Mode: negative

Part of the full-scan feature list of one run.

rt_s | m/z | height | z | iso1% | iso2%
1087 | 160.895 | 9.5e1 | - | - | -
1087 | 308.788 | 5.7e1 | - | - | -
1087 | 378.743 | 3.0e1 | - | - | -
1087 | 249.816 | 2.9e1 | - | - | -
1087 | 444.692 | 2.5e1 | - | - | -
1087 | 218.832 | 2.4e1 | - | - | -
1087 | 260.824 | 2.0e1 | - | - | -
1088 | 159.895 | 9.7e1 | - | - | -
1088 | 307.793 | 5.6e1 | - | - | -
1088 | 525.641 | 4.3e1 | - | - | -
1088 | 145.900 | 2.5e1 | - | - | -
1088 | 330.763 | 1.7e1 | - | - | -
1089 | 304.790 | 8.3e1 | - | - | -
1089 | 305.792 | 6.7e1 | - | - | -
1089 | 188.887 | 2.4e1 | - | - | -
1089 | 507.615 | 1.7e1 | - | - | -
1090 | 160.893 | 8.8e1 | - | - | -
1090 | 302.789 | 6.6e1 | - | - | -
1090 | 448.684 | 4.4e1 | - | - | -
1090 | 568.653 | 3.2e1 | - | - | -
1090 | 373.748 | 2.0e1 | - | - | -
1090 | 590.596 | 1.9e1 | - | - | -
1090 | 783.462 | 1.7e1 | - | - | -
1091 | 164.898 | 5.8e1 | - | - | -
1091 | 362.725 | 3.5e1 | - | - | -
1091 | 187.887 | 2.1e1 | - | - | -
1091 | 426.737 | 2.0e1 | - | - | -
1091 | 247.941 | 1.7e1 | - | - | -
1092 | 161.896 | 6.7e1 | - | - | -
1092 | 164.896 | 6.5e1 | - | - | -
1092 | 452.686 | 3.2e1 | - | - | -
1092 | 363.718 | 2.5e1 | - | - | -
1092 | 402.720 | 2.2e1 | - | - | -
1092 | 220.832 | 2.0e1 | - | - | -
1093 | 146.898 | 3.8e1 | - | - | -
1094 | 449.700 | 3.9e1 | - | - | -
1094 | 360.721 | 3.1e1 | - | - | -
1094 | 299.788 | 3.1e1 | - | - | -
1094 | 520.619 | 2.6e1 | - | - | -
1096 | 306.789 | 5.6e1 | - | - | -
1097 | 248.942 | 4.1e1 | - | - | -
1097 | 394.833 | 2.2e1 | - | - | -
1097 | 259.827 | 2.0e1 | - | - | -
1097 | 142.896 | 1.7e1 | - | - | -
1098 | 447.686 | 2.4e1 | - | - | -
1098 | 218.833 | 2.1e1 | - | - | -
1098 | 716.554 | 1.8e1 | - | - | -
1101 | 304.789 | 6.5e1 | - | - | -
1101 | 310.786 | 2.1e1 | - | - | -
1101 | 233.823 | 1.5e1 | - | - | -
1102 | 391.835 | 1.9e1 | - | - | -
1102 | 454.699 | 1.5e1 | - | - | -
1103 | 302.786 | 6.3e1 | - | - | -
1104 | 305.789 | 5.0e1 | - | - | -
1104 | 143.900 | 2.0e1 | - | - | -
1104 | 523.606 | 1.6e1 | - | - | -
1105 | 447.710 | 2.5e1 | - | - | -
1108 | 300.793 | 3.2e1 | - | - | -
1108 | 449.685 | 1.8e1 | - | - | -
1109 | 250.946 | 4.8e1 | - | - | -
1109 | 391.832 | 1.6e1 | - | - | -
1110 | 308.788 | 4.2e1 | - | - | -
1110 | 246.940 | 4.1e1 | - | - | -
1111 | 159.895 | 7.5e1 | - | - | -
1112 | 301.794 | 2.4e1 | - | - | -
1112 | 310.787 | 1.8e1 | - | - | -
1112 | 359.728 | 1.8e1 | - | - | -
1113 | 361.725 | 2.5e1 | - | - | -
1114 | 394.828 | 2.0e1 | - | - | -
1114 | 418.761 | 1.7e1 | - | - | -
1114 | 379.755 | 1.6e1 | - | - | -
1114 | 190.892 | 1.6e1 | - | - | -
1115 | 144.897 | 1.6e1 | - | - | -
1118 | 246.938 | 4.0e1 | - | - | -
1120 | 216.830 | 1.7e1 | - | - | -
1121 | 305.793 | 4.3e1 | - | - | -
1122 | 303.787 | 2.9e1 | - | - | -
1125 | 158.894 | 4.2e1 | - | - | -
1125 | 306.785 | 3.4e1 | - | - | -
1127 | 246.941 | 3.3e1 | - | - | -
1127 | 247.945 | 2.4e1 | - | - | -
1131 | 217.829 | 1.5e1 | - | - | -
1132 | 300.789 | 2.3e1 | - | - | -
1134 | 248.941 | 4.9e1 | - | - | -
1136 | 299.792 | 1.7e1 | - | - | -
1136 | 143.897 | 1.7e1 | - | - | -
1137 | 148.905 | 1.6e1 | - | - | -
1139 | 304.795 | 3.9e1 | - | - | -
1140 | 247.939 | 2.5e1 | - | - | -
1140 | 303.788 | 2.3e1 | - | - | -
1142 | 306.787 | 3.5e1 | - | - | -
1144 | 146.903 | 1.8e1 | - | - | -
1145 | 305.794 | 2.6e1 | - | - | -
1147 | 302.786 | 4.1e1 | - | - | -
1147 | 250.944 | 3.6e1 | - | - | -
1155 | 305.793 | 2.7e1 | - | - | -
1155 | 310.782 | 1.7e1 | - | - | -
1157 | 306.783 | 2.4e1 | - | - | -
1160 | 302.791 | 3.6e1 | - | - | -
1160 | 303.795 | 2.4e1 | - | - | -
